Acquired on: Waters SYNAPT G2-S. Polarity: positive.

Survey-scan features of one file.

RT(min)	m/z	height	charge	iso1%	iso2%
0.40	431.209	2.7e5	1	24	28
0.40	393.136	1.6e5	1	23	10
0.40	315.193	9.5e4	1	19	-
0.40	415.212	6.6e4	1	29	-
0.40	435.206	2.9e4	1	26	-
0.40	441.230	1.9e4	1	33	-
0.40	107.049	1.5e4	-	-	-
0.40	244.264	1.3e4	-	-	-
0.40	581.055	1.3e4	-	-	-
0.40	129.102	1.3e4	-	-	-
0.40	290.889	1.3e4	-	-	-
0.40	505.282	1.2e4	-	-	-
0.40	226.894	1.2e4	-	-	-
0.40	417.231	1.1e4	-	-	-
0.40	119.086	1.1e4	-	-	-
0.40	697.505	1.0e4	-	-	-
0.40	239.237	8.6e3	-	-	-
0.40	389.200	8.4e3	-	-	-
0.40	316.321	8.1e3	-	-	-
0.40	511.321	7.8e3	-	-	-
0.40	467.372	7.3e3	-	-	-
0.40	392.142	7.0e3	-	-	-
0.40	254.857	6.5e3	-	-	-
0.40	375.218	6.5e3	-	-	-
0.40	203.107	6.1e3	-	-	-
0.40	461.276	6.0e3	-	-	-
0.40	463.173	5.8e3	-	-	-
0.40	590.425	5.7e3	-	-	-
0.40	231.896	5.5e3	-	-	-
0.41	313.274	2.7e5	1	20	3
0.41	437.194	5.6e4	1	27	-
0.41	675.261	1.6e4	1	40	-
0.41	331.168	1.1e4	-	-	-
0.41	477.250	9.6e3	-	-	-
0.41	377.164	9.3e3	-	-	-
0.41	357.173	6.1e3	-	-	-
0.41	95.086	5.9e3	-	-	-
0.41	259.871	5.3e3	-	-	-
0.41	634.452	5.3e3	-	-	-
0.43	453.167	3.4e4	1	38	20
0.43	430.214	1.2e4	-	-	-
0.43	285.243	9.4e3	-	-	-
0.43	149.060	9.3e3	-	-	-
0.43	325.235	8.5e3	-	-	-
0.43	310.310	6.3e3	-	-	-
0.45	353.266	2.7e5	1	21	3
0.45	475.236	1.1e4	-	-	-
0.47	458.244	1.6e4	-	-	-
0.47	421.181	8.0e3	-	-	-
0.48	286.894	4.4e3	-	-	-
0.52	369.239	1.5e4	-	-	-
0.52	364.273	6.7e3	-	-	-
0.52	465.307	4.7e3	-	-	-
0.52	476.236	4.2e3	-	-	-
0.54	367.282	7.7e3	-	-	-
0.54	504.270	5.5e3	-	-	-
0.54	403.280	4.6e3	-	-	-
0.54	437.236	3.4e3	-	-	-
0.55	451.211	5.7e3	-	-	-
0.55	531.260	4.4e3	-	-	-
0.55	353.175	4.0e3	-	-	-
0.55	597.231	3.8e3	-	-	-
0.57	397.271	4.5e4	-	-	-
0.57	449.212	1.0e4	-	-	-
0.57	601.518	4.1e3	-	-	-
0.59	381.298	4.5e5	1	22	4
0.59	503.267	1.5e4	-	-	-
0.59	378.289	6.1e3	-	-	-
0.59	443.225	5.2e3	-	-	-
0.59	400.341	4.1e3	-	-	-
0.59	423.345	3.6e3	-	-	-
0.60	341.305	3.8e5	1	22	3
0.60	443.268	4.2e4	1	28	-
0.60	383.242	4.9e3	-	-	-
0.60	421.290	4.4e3	-	-	-
0.60	523.338	4.3e3	-	-	-
0.62	481.221	4.7e3	-	-	-
0.62	312.326	3.6e3	-	-	-
0.62	267.162	3.5e3	-	-	-
0.64	412.227	7.9e3	-	-	-
0.64	359.315	7.6e3	-	-	-
0.64	383.211	5.1e3	-	-	-
0.64	310.172	4.2e3	-	-	-
0.67	398.274	1.1e4	-	-	-
0.69	443.205	4.1e3	-	-	-
0.69	487.293	4.0e3	-	-	-
0.69	497.396	4.0e3	-	-	-
0.69	447.346	3.9e3	-	-	-
0.69	451.160	3.7e3	-	-	-
0.69	481.260	3.4e3	-	-	-
0.71	519.132	1.7e5	-	-	-
0.71	541.114	4.3e4	-	-	-
0.71	557.088	2.7e4	-	-	-
0.71	521.135	1.5e4	-	-	-
0.71	511.335	7.1e3	-	-	-
0.71	374.190	3.7e3	-	-	-
0.71	247.242	3.4e3	-	-	-
0.71	299.150	3.0e3	-	-	-
0.72	399.274	5.8e3	-	-	-
0.72	559.089	5.1e3	-	-	-
